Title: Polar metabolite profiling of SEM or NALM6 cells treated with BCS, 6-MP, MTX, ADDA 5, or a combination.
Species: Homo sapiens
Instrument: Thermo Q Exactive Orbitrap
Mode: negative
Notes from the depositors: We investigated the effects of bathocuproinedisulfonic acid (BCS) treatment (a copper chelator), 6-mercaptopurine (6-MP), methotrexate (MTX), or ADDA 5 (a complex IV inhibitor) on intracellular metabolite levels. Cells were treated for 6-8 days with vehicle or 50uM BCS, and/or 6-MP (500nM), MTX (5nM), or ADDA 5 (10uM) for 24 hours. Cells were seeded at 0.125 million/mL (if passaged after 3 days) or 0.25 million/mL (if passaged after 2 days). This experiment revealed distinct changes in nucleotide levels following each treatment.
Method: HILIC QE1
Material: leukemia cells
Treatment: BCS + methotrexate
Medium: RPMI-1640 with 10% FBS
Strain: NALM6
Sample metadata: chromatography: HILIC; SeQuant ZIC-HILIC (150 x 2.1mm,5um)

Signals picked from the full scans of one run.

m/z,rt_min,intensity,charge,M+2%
812.921,5.85,4.4e5,1,-
128.036,5.88,5.4e6,-,-
122.086,5.88,2.7e6,-,-
272.003,5.88,2.3e6,1,-
141.017,5.88,1.5e6,-,-
83.025,5.88,9.6e5,-,-
130.015,5.88,5.7e5,-,-
780.949,5.88,3.6e5,-,-
245.972,5.90,2.5e6,-,-
174.017,5.90,1.5e6,-,-
246.024,5.90,5.7e5,-,-
259.985,5.96,3.2e6,-,-
258.985,5.96,2.5e6,-,-
397.964,5.96,1.8e6,-,-
276.988,5.96,1.6e6,1,-
217.021,5.96,1.5e6,-,-
138.002,5.96,1.5e6,-,-
277.009,5.96,1.1e6,-,-
260.993,5.96,1.1e6,-,-
229.987,5.96,1.1e6,1,17
373.023,5.96,9.6e5,1,-
316.040,5.96,8.4e5,1,-
187.022,5.96,6.8e5,-,-
261.010,5.96,6.2e5,-,-
394.987,5.96,6.2e5,-,-
625.950,5.96,5.0e5,1,14
276.073,5.96,4.6e5,1,-
275.980,5.96,4.0e5,-,-
303.975,5.96,3.6e5,-,-
167.994,5.96,3.4e5,-,-
261.967,5.99,9.6e5,-,-
337.042,6.03,2.6e6,1,-
355.053,6.06,3.7e6,1,3
641.946,6.06,3.6e6,-,-
245.972,6.06,3.5e6,1,4
363.038,6.06,1.1e6,1,-
261.967,6.06,1.1e6,-,-
625.950,6.06,1.0e6,-,-
277.944,6.06,9.7e5,-,-
277.961,6.06,5.4e5,-,-
261.949,6.06,4.3e5,-,-
75.009,6.07,2.7e6,-,-
330.047,6.07,7.0e5,-,-
335.044,6.07,5.0e5,-,-
163.025,6.09,4.5e6,1,-
365.036,6.09,2.6e6,1,-
335.063,6.12,4.8e6,1,3
293.052,6.12,4.8e6,1,-
177.041,6.12,4.3e6,-,-
99.009,6.12,4.2e6,-,-
172.025,6.12,4.2e6,-,-
87.009,6.12,4.0e6,-,-
119.035,6.12,3.6e6,-,-
382.966,6.12,3.4e6,1,-
117.019,6.12,3.3e6,-,-
153.067,6.12,3.3e6,-,-
151.051,6.12,3.2e6,-,-
304.068,6.12,3.2e6,-,-
146.046,6.12,3.2e6,-,-
207.051,6.12,2.6e6,-,-
71.014,6.12,2.5e6,-,-
452.041,6.12,2.5e6,1,-
247.046,6.12,2.4e6,-,-
275.041,6.12,2.4e6,1,-
161.009,6.12,2.3e6,-,-
201.041,6.12,2.2e6,-,-
142.015,6.12,2.0e6,-,-
137.036,6.12,1.9e6,-,-
274.057,6.12,1.9e6,1,-
342.095,6.12,1.8e6,-,-
159.030,6.12,1.7e6,-,-
291.009,6.12,1.7e6,-,-
88.988,6.12,1.6e6,-,-
323.063,6.12,1.6e6,1,-
120.070,6.12,1.6e6,-,-
135.057,6.12,1.6e6,-,-
254.016,6.12,1.5e6,-,-
377.054,6.12,1.5e6,-,-
133.014,6.12,1.3e6,-,-
307.003,6.12,1.3e6,-,-
217.036,6.12,1.3e6,-,-
149.036,6.12,1.3e6,-,-
291.036,6.12,1.3e6,-,-
125.025,6.12,1.3e6,-,-
378.988,6.12,1.2e6,1,-
83.014,6.12,1.2e6,-,-
350.993,6.12,1.2e6,1,-
277.057,6.12,1.2e6,-,-
123.057,6.12,1.2e6,-,-
505.003,6.12,1.2e6,1,-
165.997,6.12,1.2e6,-,-
121.041,6.12,1.2e6,-,-
126.020,6.12,1.1e6,-,-
432.062,6.12,1.1e6,1,-
302.052,6.12,1.1e6,-,-
169.062,6.12,1.1e6,-,-
245.031,6.12,1.0e6,-,-
113.025,6.12,1.0e6,-,-
273.073,6.12,1.0e6,-,-
219.015,6.12,1.0e6,-,-
287.041,6.12,9.8e5,-,-
431.095,6.12,9.3e5,1,-
247.027,6.12,9.1e5,-,-
189.041,6.12,9.0e5,-,-
201.982,6.12,8.7e5,-,-
181.026,6.12,8.6e5,-,-
333.047,6.12,8.4e5,-,-
271.058,6.12,8.0e5,-,-
256.047,6.12,7.9e5,-,-
303.084,6.12,7.9e5,-,-
150.067,6.12,7.8e5,-,-
140.036,6.12,7.1e5,-,-
72.993,6.12,7.1e5,-,-
163.051,6.12,7.0e5,-,-
236.005,6.12,7.0e5,-,-
311.053,6.12,6.8e5,-,-
263.041,6.12,6.8e5,-,-
153.031,6.12,6.7e5,-,-
385.090,6.12,6.6e5,-,-
139.051,6.12,6.5e5,-,-
187.025,6.12,6.5e5,-,-
322.981,6.12,6.2e5,-,-
227.068,6.12,6.2e5,-,-
353.009,6.12,6.2e5,-,-
116.035,6.12,6.2e5,-,-
143.035,6.12,6.1e5,-,-
595.097,6.12,6.1e5,1,-
229.016,6.12,5.9e5,-,-
300.073,6.12,5.8e5,-,-
301.068,6.12,5.8e5,-,-
229.083,6.12,5.8e5,-,-
587.111,6.12,5.4e5,-,-
401.067,6.12,5.2e5,-,-
112.012,6.12,5.2e5,-,-
216.051,6.12,5.1e5,-,-
317.052,6.12,5.0e5,-,-
73.030,6.12,4.9e5,-,-
74.025,6.12,4.8e5,-,-
413.084,6.12,4.8e5,-,-
465.070,6.12,4.8e5,-,-
348.030,6.12,4.7e5,-,-
150.002,6.12,4.7e5,-,-
425.989,6.12,4.6e5,-,-
244.008,6.12,4.4e5,-,-
115.040,6.12,4.3e5,-,-
179.046,6.12,4.3e5,-,-
244.047,6.12,4.2e5,-,-
127.040,6.12,4.1e5,-,-
169.014,6.12,3.9e5,-,-
689.026,6.12,3.9e5,1,-
88.041,6.12,3.8e5,-,-
133.041,6.12,3.6e5,-,-
269.078,6.12,3.6e5,-,-
235.046,6.12,3.6e5,-,-
142.051,6.12,3.5e5,-,-
728.993,6.12,3.5e5,-,-
280.069,6.12,3.4e5,-,-
124.004,6.12,3.4e5,-,-
557.018,6.12,3.3e5,-,-
457.057,6.12,3.3e5,-,-
349.053,6.12,3.3e5,-,-
381.971,6.14,4.7e5,-,-
350.976,6.15,1.6e6,-,-
272.003,6.15,1.5e6,-,-
234.034,6.15,5.4e5,-,-
298.003,6.20,4.7e6,1,-
245.972,6.20,4.7e6,1,4
269.040,6.20,4.6e6,1,5
518.964,6.20,4.4e6,1,14
493.065,6.20,4.3e6,1,-
333.019,6.20,3.5e6,1,-
321.002,6.20,3.5e6,-,-
390.037,6.20,3.2e6,-,-
382.966,6.20,3.0e6,-,-
308.982,6.20,2.9e6,1,-
586.993,6.20,2.5e6,1,-
289.030,6.20,2.4e6,1,-
276.988,6.20,2.0e6,-,-
413.067,6.20,1.7e6,-,-
300.019,6.20,1.5e6,1,-
274.057,6.20,1.4e6,-,-
260.993,6.20,1.3e6,-,-
492.069,6.20,1.3e6,-,-
319.988,6.20,1.1e6,1,28
436.046,6.20,1.1e6,1,-
380.987,6.20,8.8e5,-,-
330.047,6.20,8.7e5,-,-
307.068,6.20,8.3e5,-,-
277.038,6.20,7.9e5,-,-
245.039,6.20,7.9e5,-,-
361.023,6.20,7.8e5,-,-
389.074,6.20,7.7e5,-,-
260.988,6.20,7.6e5,-,-
316.040,6.20,7.5e5,-,-
406.069,6.20,7.1e5,-,-
593.960,6.20,6.9e5,1,-
273.062,6.20,6.9e5,-,-
258.062,6.20,6.7e5,-,-
274.025,6.20,6.3e5,-,-
395.001,6.20,5.6e5,-,-
416.948,6.20,5.5e5,-,-
332.063,6.20,5.4e5,-,-
277.944,6.20,5.2e5,-,-
688.003,6.20,5.1e5,-,-
285.035,6.20,5.0e5,-,-
329.100,6.20,4.9e5,-,-
242.982,6.20,4.7e5,-,-
313.105,6.20,4.7e5,-,-
257.996,6.20,4.2e5,-,-
289.057,6.20,4.1e5,-,-
447.091,6.20,4.0e5,-,-
277.962,6.20,4.0e5,-,-
292.012,6.20,3.9e5,-,-
308.991,6.20,3.8e5,-,-
261.967,6.20,3.6e5,-,-
412.083,6.20,3.6e5,-,-
406.993,6.20,3.5e5,-,-
356.063,6.20,3.5e5,-,-
284.042,6.20,3.5e5,-,-
350.009,6.20,3.4e5,-,-
305.071,6.20,3.3e5,-,-
403.009,6.20,3.3e5,-,-
343.098,6.20,3.2e5,-,-
227.005,6.20,3.2e5,-,-
408.069,6.20,3.2e5,-,-
303.037,6.22,9.4e5,-,-
489.008,6.22,6.3e5,1,-
419.084,6.22,5.7e5,-,-
228.013,6.23,4.3e6,-,-
123.999,6.23,3.7e6,-,-
228.997,6.23,3.2e6,-,-
113.036,6.23,3.2e6,-,-
255.063,6.23,3.1e6,-,-
127.004,6.23,2.5e6,-,-
485.080,6.23,2.4e6,1,-
275.022,6.23,1.9e6,-,-
159.030,6.23,1.4e6,-,-
428.078,6.23,1.2e6,1,-
188.025,6.23,1.2e6,-,-
265.057,6.23,1.0e6,-,-
183.078,6.23,9.1e5,-,-
150.002,6.23,8.8e5,-,-
248.078,6.23,8.7e5,-,-
150.067,6.23,8.1e5,-,-
291.975,6.23,7.3e5,-,-
199.025,6.23,7.1e5,-,-
307.970,6.23,6.8e5,-,-
179.046,6.23,6.6e5,-,-
171.041,6.23,6.0e5,-,-
180.013,6.23,5.6e5,-,-
140.035,6.23,5.4e5,-,-
380.057,6.23,5.3e5,-,-
139.051,6.23,5.2e5,-,-
161.036,6.23,5.2e5,-,-
279.036,6.23,4.7e5,-,-
126.905,6.23,4.6e5,-,-
245.999,6.23,4.0e5,-,-
254.016,6.23,3.9e5,-,-
209.057,6.23,3.8e5,-,-
311.089,6.23,3.6e5,-,-
89.025,6.25,5.5e6,-,-
106.023,6.25,4.1e6,-,-
192.023,6.25,3.1e6,-,-
130.023,6.25,1.9e6,-,-
207.051,6.25,1.6e6,-,-
193.036,6.25,5.6e5,-,-
113.996,6.25,4.7e5,-,-
187.025,6.25,3.4e5,-,-
233.031,6.28,4.8e6,-,-
293.052,6.28,3.0e6,-,-
322.003,6.28,2.6e6,1,7
230.011,6.28,2.6e6,-,-
112.988,6.28,2.1e6,-,-
242.029,6.28,1.4e6,-,-
272.089,6.28,1.3e6,1,-
272.003,6.28,1.3e6,-,-
241.021,6.28,1.1e6,-,-
72.993,6.28,1.0e6,-,-
292.068,6.28,8.8e5,1,-
246.062,6.28,7.5e5,-,-
297.047,6.28,7.0e5,-,-
102.020,6.28,6.4e5,-,-
169.062,6.28,6.3e5,-,-
227.068,6.28,5.6e5,-,-
263.066,6.28,5.1e5,-,-
294.084,6.28,3.4e5,-,-
249.026,6.28,3.3e5,-,-
641.945,6.30,7.0e5,-,-
152.989,6.31,5.2e6,-,-
138.002,6.31,5.1e6,-,-
275.980,6.31,4.4e6,-,-
181.992,6.31,4.2e6,-,-
122.991,6.31,4.0e6,-,-
273.977,6.31,3.9e6,-,-
245.972,6.31,3.6e6,1,-
303.975,6.31,3.5e6,-,-
276.988,6.31,3.1e6,-,-
232.974,6.31,2.7e6,-,-
205.987,6.31,2.6e6,-,-
168.984,6.31,2.0e6,-,-
261.982,6.31,1.8e6,-,-
260.993,6.31,1.8e6,-,-
233.982,6.31,1.7e6,-,-
245.982,6.31,1.4e6,-,-
242.982,6.31,1.3e6,-,-
193.008,6.31,9.0e5,-,-
410.961,6.31,6.5e5,1,-
277.995,6.31,5.9e5,-,-
244.974,6.31,5.5e5,-,-
301.011,6.31,5.0e5,-,-
261.975,6.31,3.5e5,-,-
190.094,6.36,4.2e6,-,-
180.067,6.36,4.1e6,1,-
335.017,6.36,4.0e6,1,12
304.036,6.36,3.5e6,-,-
323.063,6.36,2.7e6,1,-
278.013,6.36,2.3e6,1,-
407.065,6.36,2.1e6,-,-
192.052,6.36,1.9e6,-,-
255.234,6.36,1.6e6,-,-
259.046,6.36,1.4e6,-,-
113.025,6.36,1.3e6,-,-
461.076,6.36,1.3e6,1,-
243.051,6.36,1.2e6,-,-
375.075,6.36,8.6e5,-,-
215.020,6.36,8.6e5,-,-
183.030,6.36,8.4e5,-,-
397.042,6.36,8.2e5,1,-
351.012,6.36,6.6e5,-,-
283.265,6.36,6.5e5,-,-
231.012,6.36,6.2e5,-,-
293.177,6.36,5.9e5,-,-
169.014,6.36,5.5e5,-,-
186.087,6.36,4.7e5,-,-
404.046,6.36,4.5e5,-,-
316.068,6.36,4.2e5,-,-
563.107,6.36,3.9e5,-,-
321.047,6.36,3.8e5,-,-
230.000,6.36,3.7e5,-,-
300.035,6.36,3.7e5,-,-
373.023,6.36,3.7e5,-,-
200.057,6.36,3.7e5,-,-
233.048,6.36,3.5e5,-,-
318.046,6.36,3.4e5,-,-
405.048,6.36,3.4e5,-,-
175.025,6.39,4.3e6,-,-
233.031,6.39,4.0e6,1,-
131.018,6.39,2.5e6,-,-
228.013,6.39,2.1e6,-,-
381.080,6.39,2.0e6,-,-
162.041,6.39,1.9e6,-,-
230.067,6.39,1.9e6,1,-
189.052,6.39,1.5e6,-,-
330.047,6.39,1.3e6,-,-
107.024,6.39,1.1e6,-,-
272.003,6.39,1.0e6,-,-
189.041,6.39,8.8e5,-,-
245.078,6.39,6.7e5,-,-
234.062,6.39,6.2e5,-,-
151.061,6.39,6.1e5,-,-
116.035,6.39,5.4e5,-,-
357.095,6.39,5.2e5,-,-
474.087,6.39,4.8e5,1,-
139.004,6.39,4.7e5,-,-
214.036,6.39,4.6e5,-,-
137.025,6.39,4.5e5,-,-
365.055,6.39,4.4e5,-,-
286.057,6.39,3.9e5,-,-
157.014,6.39,3.7e5,-,-
228.052,6.39,3.6e5,-,-
287.059,6.39,3.4e5,-,-
363.997,6.39,3.2e5,-,-
85.030,6.41,3.9e6,-,-
88.988,6.41,2.3e6,-,-
118.015,6.41,1.5e6,-,-
83.025,6.41,1.1e6,-,-
100.041,6.41,1.0e6,-,-
166.015,6.41,9.4e5,-,-
216.015,6.41,4.0e5,-,-
111.020,6.41,4.0e5,-,-
87.009,6.44,4.8e6,-,-
206.031,6.44,4.3e6,-,-
101.025,6.44,4.3e6,-,-
86.025,6.44,2.4e6,-,-
172.025,6.44,2.1e6,-,-
209.031,6.44,1.8e6,-,-
71.014,6.44,1.2e6,-,-
80.965,6.44,1.1e6,-,-
98.025,6.44,1.1e6,-,-
74.025,6.44,5.9e5,-,-
76.970,6.44,5.7e5,-,-
130.010,6.44,4.0e5,-,-
401.058,6.44,3.7e5,-,-
332.063,6.46,1.4e6,-,-
330.047,6.46,9.4e5,-,-
245.078,6.46,4.3e5,-,-
229.987,6.47,4.9e6,1,14
790.939,6.47,4.1e6,-,-
493.065,6.47,3.5e6,-,-
270.008,6.47,3.0e6,1,-
